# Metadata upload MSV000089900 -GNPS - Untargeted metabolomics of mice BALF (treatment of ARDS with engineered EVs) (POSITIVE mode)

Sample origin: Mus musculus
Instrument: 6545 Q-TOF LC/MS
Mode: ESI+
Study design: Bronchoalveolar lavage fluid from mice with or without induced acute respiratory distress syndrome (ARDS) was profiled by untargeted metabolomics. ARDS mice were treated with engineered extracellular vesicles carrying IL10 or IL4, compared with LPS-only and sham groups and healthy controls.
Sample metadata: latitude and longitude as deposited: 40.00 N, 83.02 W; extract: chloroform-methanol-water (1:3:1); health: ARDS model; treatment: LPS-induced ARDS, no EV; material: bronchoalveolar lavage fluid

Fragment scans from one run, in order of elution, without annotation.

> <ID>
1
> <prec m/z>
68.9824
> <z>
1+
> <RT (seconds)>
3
mz         INTENSITY
=====================
66.9847    100.0
56.9653    16.9

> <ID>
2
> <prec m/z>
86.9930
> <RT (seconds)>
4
mz         INTENSITY
=====================
86.9928    100.0
68.9821    65.6

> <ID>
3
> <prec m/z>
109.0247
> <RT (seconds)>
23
mz         INTENSITY
=====================
109.0256   100.0
101.8770   1.7
99.9708    2.7
99.9504    1.4
90.9784    1.4
89.0181    1.6
84.9579    7.8
80.9923    27.1
80.9468    4.7
79.0126    24.3

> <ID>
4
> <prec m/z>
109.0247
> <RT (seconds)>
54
mz         INTENSITY
=====================
109.0248   100.0
90.9777    9.1
90.9021    6.1
88.9496    4.3
87.9691    5.8
84.9580    11.0
81.0308    5.1
80.9924    15.3
79.0118    69.2
69.9177    2.6

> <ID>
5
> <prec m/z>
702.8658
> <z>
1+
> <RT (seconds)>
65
mz         INTENSITY
=====================
498.9033   4.6
430.9140   12.9
362.9286   30.9
294.9395   7.1
226.9521   100.0
158.9655   14.4
90.9771    9.1

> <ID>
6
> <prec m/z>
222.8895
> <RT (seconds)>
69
mz         INTENSITY
=====================
222.8898   100.0
164.9312   96.2
96.9238    22.3

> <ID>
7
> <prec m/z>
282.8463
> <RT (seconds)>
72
mz         INTENSITY
=====================
282.8446   100.0
251.8220   3.3
246.8684   33.3
244.8634   25.8
232.7571   2.3
225.1605   3.4
224.9131   1.5
224.8696   15.5
214.8396   10.4
166.2109   4.8
165.0637   2.3
164.9333   49.5

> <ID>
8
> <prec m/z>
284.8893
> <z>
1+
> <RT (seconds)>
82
mz         INTENSITY
=====================
266.8775   20.8
180.9003   4.5
164.9303   100.0
154.0584   13.6
136.0493   8.6

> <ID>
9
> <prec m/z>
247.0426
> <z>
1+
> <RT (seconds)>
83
mz         INTENSITY
=====================
229.2718   4.7
173.0213   8.4
104.1075   100.0
80.9448    36.0
53.0382    4.6

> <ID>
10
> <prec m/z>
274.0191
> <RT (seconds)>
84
mz         INTENSITY
=====================
274.0181   100.0
256.0032   7.5
242.2567   4.2
238.8625   14.7
177.0055   1.7
154.0589   55.9
144.1027   17.7
80.9473    8.3

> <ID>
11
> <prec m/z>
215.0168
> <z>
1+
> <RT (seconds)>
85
mz         INTENSITY
=====================
215.0148   23.1
137.0547   57.4
96.9639    4.9
96.9455    6.6
96.9194    100.0
84.0454    17.4

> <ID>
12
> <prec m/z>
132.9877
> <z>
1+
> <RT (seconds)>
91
mz         INTENSITY
=====================
101.0074   37.4
92.9594    3.1
91.0563    98.9
90.0838    4.8
90.0552    100.0
73.0822    17.7
72.9377    20.8
72.0455    22.7
68.9819    7.4
60.9868    18.9

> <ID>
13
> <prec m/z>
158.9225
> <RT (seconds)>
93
mz         INTENSITY
=====================
158.9224   100.0
140.9091   8.9
116.0426   6.6
98.9845    5.8
87.0544    2.7
62.9831    9.2
61.0393    39.5

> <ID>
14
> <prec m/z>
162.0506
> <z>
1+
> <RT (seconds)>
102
mz         INTENSITY
=====================
162.0498   21.6
103.0640   18.5
103.0381   44.4
101.0579   10.6
85.0282    4.1
84.9601    5.1
61.0844    16.1
60.0810    100.0
59.0726    11.4
55.0552    10.4

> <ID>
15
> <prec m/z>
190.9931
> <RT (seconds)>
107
mz         INTENSITY
=====================
190.9940   100.0
175.0713   0.6
172.9803   1.1
172.9308   1.6
158.9226   1.7
132.9905   2.3
131.0416   2.3
119.0302   1.4
85.0270    0.7
80.9484    2.0
75.0433    4.2
59.0491    3.6

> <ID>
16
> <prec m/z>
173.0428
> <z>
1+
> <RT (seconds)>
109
mz         INTENSITY
=====================
173.0399   5.8
154.9715   32.1
140.9499   8.9
140.9206   7.8
136.9335   100.0
124.9625   22.7
122.9435   16.9
118.9210   22.6
112.9695   17.5
98.9837    26.8
95.0861    9.8
94.9591    13.7

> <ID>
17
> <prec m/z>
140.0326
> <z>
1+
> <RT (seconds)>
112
mz         INTENSITY
=====================
95.9980    48.9
80.9486    100.0
57.0493    22.3

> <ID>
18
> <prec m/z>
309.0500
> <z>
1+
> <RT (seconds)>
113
mz         INTENSITY
=====================
219.0169   56.8
218.9331   3.6
201.0074   16.5
174.9952   5.2
173.0124   100.0
164.9795   6.6
146.9976   5.3
135.0022   31.8
128.9871   79.8
112.0477   4.0
100.9894   16.2
80.9472    5.3
74.9736    3.2

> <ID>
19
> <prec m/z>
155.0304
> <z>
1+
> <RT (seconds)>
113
mz         INTENSITY
=====================
146.9951   12.6
136.9342   5.1
128.9859   54.8
110.9757   100.0
100.9912   22.0
86.9766    5.2
74.9756    3.8
74.0000    10.6
66.9840    6.1
64.9973    84.3
56.9656    35.1
55.0185    41.1

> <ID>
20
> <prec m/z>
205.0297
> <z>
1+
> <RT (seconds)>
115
mz         INTENSITY
=====================
177.0357   12.0
169.0063   24.0
146.0504   4.7
145.1043   3.1
145.0484   8.6
141.0234   6.8
133.0075   43.0
114.9976   58.5
91.0523    5.1
86.0317    71.1
85.0281    100.0
60.0816    13.2

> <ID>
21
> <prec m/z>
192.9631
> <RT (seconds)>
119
mz         INTENSITY
=====================
192.9635   56.3
175.0212   7.0
174.9895   19.3
161.0066   10.0
135.0034   100.0
129.0166   3.6
80.9467    12.6

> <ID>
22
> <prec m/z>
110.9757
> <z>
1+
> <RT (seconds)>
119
mz         INTENSITY
=====================
110.9742   20.7
93.0090    14.2
92.9995    9.3
78.9889    11.9
66.9853    100.0
56.9942    3.9
56.9651    50.8
56.0214    8.5
55.0189    21.5

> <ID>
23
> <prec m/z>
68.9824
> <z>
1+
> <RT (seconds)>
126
mz         INTENSITY
=====================
69.0524    100.0
69.0344    28.3

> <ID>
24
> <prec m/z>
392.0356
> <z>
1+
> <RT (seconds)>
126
mz         INTENSITY
=====================
392.0332   80.9
374.0216   26.4
302.9371   5.2
290.0881   30.6
276.0482   3.9
256.9827   18.6
184.9630   3.9
142.9480   18.8
136.0599   5.2
124.9370   100.0

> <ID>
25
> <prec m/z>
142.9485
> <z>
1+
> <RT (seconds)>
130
mz         INTENSITY
=====================
127.1168   7.4
126.1246   3.5
126.0917   100.0
122.9401   11.6
110.9774   9.1
98.0587    35.5
84.9594    18.9

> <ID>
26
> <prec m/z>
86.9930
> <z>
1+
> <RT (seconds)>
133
mz         INTENSITY
=====================
69.9804    5.2
68.9820    100.0
58.9523    13.4

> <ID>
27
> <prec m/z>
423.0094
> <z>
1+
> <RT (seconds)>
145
mz         INTENSITY
=====================
405.0161   18.3
361.0081   19.0
352.9644   17.4
336.9446   15.2
332.9762   14.2
317.0160   22.3
302.9818   15.7
282.9471   11.4
254.9681   11.5
230.9814   96.4
230.9499   12.8
228.9639   13.6
211.0300   14.6
186.9925   100.0
185.0142   14.8
170.9976   14.2
169.0383   22.9
168.9797   16.9
143.0021   16.9
124.9919   92.3
84.9632    18.9
80.9501    21.0

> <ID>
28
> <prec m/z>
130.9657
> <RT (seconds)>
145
mz         INTENSITY
=====================
130.9662   45.0
102.9432   3.3
84.9600    100.0
84.0455    4.8

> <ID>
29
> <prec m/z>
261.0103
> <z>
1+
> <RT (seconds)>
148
mz         INTENSITY
=====================
225.0222   38.2
215.0012   45.9
214.8757   26.3
211.0041   37.0
206.9823   34.5
199.0087   30.3
194.9657   17.4
180.9951   32.9
171.0153   28.1
156.9965   19.1
155.0189   37.9
153.0040   59.1
137.0060   17.6
134.9937   34.7
127.0255   89.3
125.0063   55.6
109.0129   50.5
85.0289    59.5
83.0340    100.0
82.9991    31.0
74.9320    24.1
68.9806    36.8

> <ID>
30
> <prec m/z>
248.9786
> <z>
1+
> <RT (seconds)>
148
mz         INTENSITY
=====================
230.9122   5.8
212.9977   5.8
212.9675   10.8
210.8562   13.7
204.9030   6.3
186.9938   23.5
174.9183   11.7
168.9858   7.3
150.9683   12.1
144.9200   7.9
138.0466   12.6
124.9912   43.8
107.0016   13.4
86.0301    7.4
85.0272    14.4
84.9611    14.6
80.9473    100.0
56.9638    7.4

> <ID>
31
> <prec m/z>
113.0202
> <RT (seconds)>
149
mz         INTENSITY
=====================
113.0211   100.0
95.0088    17.8
94.9634    5.2
94.9373    5.5
84.9611    10.8
76.9636    14.6
76.9302    7.2
68.9810    5.8

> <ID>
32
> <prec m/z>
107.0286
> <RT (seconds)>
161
mz         INTENSITY
=====================
107.0283   100.0
89.0397    0.9
89.0185    4.1
88.9940    3.5
88.9513    8.6
78.9986    3.5
77.0190    10.2
74.9313    7.9
59.0061    5.4

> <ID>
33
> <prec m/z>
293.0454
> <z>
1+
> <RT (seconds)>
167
mz         INTENSITY
=====================
275.0671   46.2
261.0156   50.9
246.8961   22.9
243.0069   89.9
242.9668   12.3
230.9750   24.4
228.9686   13.9
224.9537   30.6
215.0122   42.5
200.9892   35.0
175.9499   36.1
175.0169   17.4
163.0016   12.3
161.0026   99.1
160.9443   15.2
156.9797   100.0
152.0020   28.0
147.0223   26.3
144.0719   14.0
140.9638   17.5
133.0070   22.9
110.9750   24.6

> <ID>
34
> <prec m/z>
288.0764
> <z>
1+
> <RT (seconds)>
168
mz         INTENSITY
=====================
270.0635   35.6
270.0072   4.0
252.0512   11.6
220.9663   3.5
206.9922   11.3
198.0183   5.1
176.0623   10.9
175.9602   14.0
170.0490   11.9
169.9588   7.1
156.9807   100.0
155.9924   3.7
152.0380   7.4
140.0384   6.0
138.9711   13.9
137.9876   16.7
124.0412   11.8
122.0276   8.4
86.0983    7.8
60.0571    7.0

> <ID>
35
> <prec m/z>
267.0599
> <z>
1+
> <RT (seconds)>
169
mz         INTENSITY
=====================
246.9488   10.3
234.9363   4.7
234.9073   20.8
231.2697   13.9
230.9590   15.4
221.2247   6.3
220.9986   27.2
220.8910   6.6
209.0643   17.0
203.0222   45.4
198.8082   41.6
187.0168   15.2
135.0167   100.0
124.0874   13.8

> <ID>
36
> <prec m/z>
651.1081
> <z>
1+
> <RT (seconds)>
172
mz         INTENSITY
=====================
651.1076   100.0
633.1702   3.8
633.0995   17.3
615.0787   5.0
613.1569   4.0
599.1068   2.5
595.1396   2.3
594.0792   2.3
576.0735   4.6
560.0828   2.4
558.0693   3.3
522.0671   26.0
504.0511   3.1
393.0210   2.2
378.0117   13.0
346.0379   5.7
344.0259   9.7
326.0120   2.2
312.0524   4.3
312.0231   2.4
205.0264   3.4
182.0143   3.0

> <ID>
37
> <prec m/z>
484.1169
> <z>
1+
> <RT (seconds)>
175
mz         INTENSITY
=====================
484.1130   23.4
429.9513   11.5
380.0295   11.4
360.4390   13.7
355.0753   100.0
337.0650   12.5
333.0011   10.4
268.0221   15.2
258.9244   12.3
257.0779   14.1
235.0202   34.9
231.0455   39.1
223.0241   14.8
211.0179   17.8
209.0051   58.4
199.0675   15.3
181.0623   20.2
179.0488   35.4
177.0330   54.3
145.0594   15.2
130.0504   45.4
86.0947    18.2

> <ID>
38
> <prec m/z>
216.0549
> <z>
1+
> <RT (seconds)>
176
mz         INTENSITY
=====================
216.0580   16.8
197.9762   9.7
180.8801   3.3
170.0483   22.0
162.9419   4.5
154.0722   5.7
153.0209   34.9
140.0387   13.1
126.0611   11.1
125.0272   6.0
124.0437   27.4
110.9762   4.6
109.0295   9.1
101.9839   9.7
96.9815    5.8
86.0948    13.2
84.9597    100.0
81.9942    4.4
68.9801    6.8
56.9653    21.6

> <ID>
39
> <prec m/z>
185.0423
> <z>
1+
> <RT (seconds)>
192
mz         INTENSITY
=====================
166.9946   35.9
166.9195   8.2
156.9286   9.0
154.9801   21.7
152.9767   41.4
148.9481   12.7
137.0093   28.2
136.9843   44.8
135.0067   22.3
134.9752   11.6
130.9868   23.9
122.9701   76.3
120.9527   100.0
112.0766   18.1
108.9677   8.4
106.9720   12.0
98.9860    10.7
95.0343    20.3
87.9411    20.6
74.9283    24.0
73.0146    12.6
55.0525    10.1

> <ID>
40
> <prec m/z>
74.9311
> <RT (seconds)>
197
mz         INTENSITY
=====================
74.9309    100.0
65.9754    2.1

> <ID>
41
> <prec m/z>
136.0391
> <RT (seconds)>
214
mz         INTENSITY
=====================
136.0397   100.0
126.9408   3.4
119.9692   5.3
119.0132   1.7
117.9891   7.3
117.9270   6.2
116.9851   8.8
116.9300   3.0
104.0092   4.0
103.0063   6.7
102.9676   0.8
102.9425   1.0
91.9791    1.7
88.0001    1.1
87.9592    1.3
74.9311    0.9

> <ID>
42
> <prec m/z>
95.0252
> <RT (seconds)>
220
mz         INTENSITY
=====================
95.0252    100.0
92.9931    9.0
76.9640    8.2
75.0013    14.5
73.0097    1.9
56.9630    8.8

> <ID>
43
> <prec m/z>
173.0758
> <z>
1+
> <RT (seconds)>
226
mz         INTENSITY
=====================
173.0777   15.9
154.9752   50.0
141.1297   4.0
141.0046   17.0
140.9539   30.1
140.9259   5.0
137.0438   6.7
136.9314   100.0
128.9455   5.9
125.0430   4.4
124.9648   33.5
122.9514   8.8
118.9207   42.0
116.9312   6.0
108.9738   25.1
106.9438   3.7
98.9931    90.3
86.9939    7.3
84.9623    8.0
69.0708    30.1
68.9817    51.1
56.9634    9.8

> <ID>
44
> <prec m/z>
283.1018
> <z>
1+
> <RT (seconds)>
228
mz         INTENSITY
=====================
264.9311   13.6
238.1670   18.8
237.1630   10.0
232.9197   28.7
228.9099   15.5
223.0729   100.0
210.8549   15.7
205.9033   11.0
194.8812   23.9
191.0166   15.0
187.0951   83.6
182.0827   20.4
164.9287   37.6
163.0361   75.5
158.9910   10.9
145.0252   24.8
134.0614   14.3
131.0272   23.4
113.0185   28.4
80.9502    11.4
74.0614    19.3
56.0486    13.7

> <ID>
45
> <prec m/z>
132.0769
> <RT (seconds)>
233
mz         INTENSITY
=====================
132.0772   100.0
126.9300   1.7
116.9855   2.9
115.9924   3.8
103.9562   2.6
101.9416   16.1
101.0102   2.8
100.9308   5.5
99.9494    0.9
99.9328    4.5
90.0537    4.3
88.9693    9.4
86.0960    1.3
85.9618    4.2
85.9450    2.1
84.9602    7.8
74.0952    3.2
56.9648    4.0
55.9452    5.4

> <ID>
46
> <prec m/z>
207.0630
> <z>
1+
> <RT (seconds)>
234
mz         INTENSITY
=====================
188.9417   23.3
187.9021   80.8
178.9058   24.2
175.0299   30.1
170.9943   79.0
158.9497   32.8
158.9325   29.4
152.9775   21.5
150.8866   60.4
147.9183   62.3
145.0297   30.5
143.0366   17.7
138.9200   54.3
128.9854   35.4
126.9621   33.3
120.9566   35.3
114.9823   39.5
100.9702   28.8
90.9822    31.4
84.9604    100.0
80.9468    27.0
76.9276    26.0

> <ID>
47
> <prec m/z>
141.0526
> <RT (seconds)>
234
mz         INTENSITY
=====================
141.0520   100.0
138.9865   4.9
136.9366   3.5
123.0019   3.5
122.9128   1.2
109.0248   14.8
108.9536   7.2
90.9817    0.6
82.9467    8.4
80.9743    0.5
80.9479    9.4
76.9296    1.3
71.0480    4.9

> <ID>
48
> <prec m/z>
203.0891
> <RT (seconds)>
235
mz         INTENSITY
=====================
203.0897   100.0
185.0066   54.4
184.9647   4.5
171.9153   4.4
171.0621   8.4
170.9907   21.5
170.9220   8.4
166.9935   5.1
152.9808   7.2
141.0359   4.0
56.9631    1.8

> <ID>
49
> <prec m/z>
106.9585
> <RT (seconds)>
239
mz         INTENSITY
=====================
106.9583   72.3
105.0162   8.6
97.9585    22.9
93.0128    15.5
89.0374    13.1
89.0180    59.4
88.9887    18.3
88.9520    59.4
78.9982    22.0
78.9530    10.5
77.0186    100.0
75.0004    3.4
74.9306    68.3
70.9759    9.5

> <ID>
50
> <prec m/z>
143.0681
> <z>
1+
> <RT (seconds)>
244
mz         INTENSITY
=====================
143.0694   91.3
124.9247   86.8
92.9716    10.3
92.9539    8.7
88.9939    9.8
88.9523    100.0
84.9592    29.4
83.0071    54.7
75.0042    54.2
74.9312    34.1
62.9582    20.4

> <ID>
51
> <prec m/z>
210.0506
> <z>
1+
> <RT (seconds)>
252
mz         INTENSITY
=====================
210.0514   100.0
180.9167   18.2
178.9137   9.7
165.9495   23.7
136.8953   24.2
120.0821   19.2
102.0646   13.5
84.9603    41.7
51.9730    2.3
51.9671    2.4
51.9411    42.2

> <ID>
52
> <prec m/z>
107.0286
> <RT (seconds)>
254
mz         INTENSITY
=====================
107.0289   100.0
88.9912    3.0
88.9507    5.5
87.9422    9.0
79.0553    5.4
78.9984    1.5
77.0179    22.6
75.0008    3.9
74.9310    7.4

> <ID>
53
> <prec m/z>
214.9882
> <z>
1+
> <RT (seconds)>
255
mz         INTENSITY
=====================
196.9840   6.4
196.8955   6.1
183.0648   3.4
178.9773   7.0
176.9501   6.5
170.9256   5.4
169.0432   4.4
168.9799   78.3
164.9045   4.9
154.9929   4.7
150.9713   49.5
146.9275   7.3
140.9168   7.9
136.9316   100.0
124.9896   6.0
122.9739   11.5
118.9199   6.9
84.9598    9.6
80.9985    8.2
56.9645    14.1

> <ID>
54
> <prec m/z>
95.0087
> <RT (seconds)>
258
mz         INTENSITY
=====================
95.0080    100.0
92.9935    26.8
90.9983    6.1
84.9590    6.0
82.9596    1.1
76.9606    9.0
75.0036    9.4
64.9952    5.7
56.9942    2.4

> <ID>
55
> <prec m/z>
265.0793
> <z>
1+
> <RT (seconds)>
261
mz         INTENSITY
=====================
259.7697   3.5
246.9434   16.1
246.8887   9.9
219.0798   5.0
216.8542   14.5
214.9128   5.3
211.8821   5.5
188.8765   11.7
178.8954   10.2
164.9861   5.4
158.9921   18.5
151.0536   4.8
149.0323   100.0
139.9949   22.4
134.9656   8.6
122.0705   3.5
98.9737    25.0
74.9416    4.3
74.9295    11.4

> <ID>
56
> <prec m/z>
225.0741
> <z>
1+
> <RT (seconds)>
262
mz         INTENSITY
=====================
225.0734   55.1
206.8801   17.7
198.9310   15.8
192.9428   100.0
192.8792   20.4
188.9321   8.5
188.9061   11.0
177.0358   12.6
172.9352   8.5
164.9992   24.1
164.9304   22.0
160.9412   23.2
156.9568   21.9
150.9548   19.2
148.9487   14.3
146.9240   35.3
146.0304   19.4
145.0046   12.8
134.9407   24.3
121.0104   49.7
120.9794   36.9
84.9588    86.8

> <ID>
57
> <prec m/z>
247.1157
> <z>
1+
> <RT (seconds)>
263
mz         INTENSITY
=====================
247.1172   30.1
215.0903   100.0
214.9185   9.4
211.9302   7.4
210.9265   8.5
201.1226   12.4
201.0308   9.3
198.9198   8.4
197.8946   13.5
196.8601   13.7
194.9040   9.4
182.9665   11.1
178.9757   9.1
158.9955   10.4
152.9893   9.3
141.1000   10.3
140.9193   10.7
134.0312   8.5
129.9241   22.2
88.9796    11.5
84.9577    16.7
73.0270    11.8

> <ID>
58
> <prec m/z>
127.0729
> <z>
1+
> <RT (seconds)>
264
mz         INTENSITY
=====================
111.0047   6.2
110.0255   10.3
109.0239   26.3
107.0057   4.4
95.0083    54.9
94.9736    9.9
94.8992    10.5
92.9937    16.3
87.9426    7.4
84.9577    7.7
84.0425    12.4
79.0138    100.0
76.9990    45.5
76.9288    32.3
75.0018    25.2
70.9788    7.8
69.0303    10.6
64.9976    11.5
62.9802    11.7
62.9486    7.7
58.9670    14.1
56.9900    4.5

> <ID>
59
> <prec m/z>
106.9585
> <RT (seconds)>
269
mz         INTENSITY
=====================
106.9575   32.8
105.0139   10.2
97.9555    8.8
96.9956    9.4
89.0177    16.8
88.9907    3.4
78.9977    3.4
78.9513    8.1
77.0177    100.0
75.0271    8.6
75.0011    11.4
74.9303    62.5
59.0076    3.7

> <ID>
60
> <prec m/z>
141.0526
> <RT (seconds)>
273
mz         INTENSITY
=====================
141.0529   100.0
123.9446   1.0
123.0050   12.5
109.0213   5.1
108.9531   10.1
107.0801   0.7
96.9980    3.7
95.0815    3.6
84.9587    3.0
80.9481    4.6
79.0132    2.3
78.9801    6.7
58.9598    1.8

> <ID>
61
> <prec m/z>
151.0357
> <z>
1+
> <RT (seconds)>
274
mz         INTENSITY
=====================
133.0256   42.5
132.9028   20.8
122.9485   7.2
121.0114   19.0
107.0275   21.3
104.9907   16.9
104.9420   15.8
103.0144   100.0
97.0646    6.3
93.0122    17.6
92.9979    16.2
90.9778    6.0
90.9025    7.3
88.9960    42.2
86.9563    16.7
84.9596    42.7
82.9443    14.0
73.0026    13.5
68.9820    22.7
58.9512    17.2
57.0328    18.5
55.9344    6.2

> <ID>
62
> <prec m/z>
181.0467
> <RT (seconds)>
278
mz         INTENSITY
=====================
181.0475   100.0
165.8345   1.4
162.9898   19.7
162.9417   9.4
149.1547   1.0
149.0017   2.6
148.9740   4.4
143.0383   2.9
134.9587   3.6
134.9430   2.4
130.9637   4.4
116.9853   4.2
116.9274   6.5
84.9592    3.8
51.9907    2.7

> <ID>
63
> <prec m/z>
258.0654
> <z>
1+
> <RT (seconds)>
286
mz         INTENSITY
=====================
258.0649   68.7
240.0522   7.4
201.2396   4.3
200.0597   79.2
199.9046   11.4
194.9516   4.6
194.0087   4.3
188.9621   9.2
155.9953   32.0
152.8923   11.9
140.0384   34.0
128.0005   100.0
109.0514   3.2
109.0287   26.4
74.9315    11.4
58.0627    22.7
58.0166    3.9
55.9809    9.8
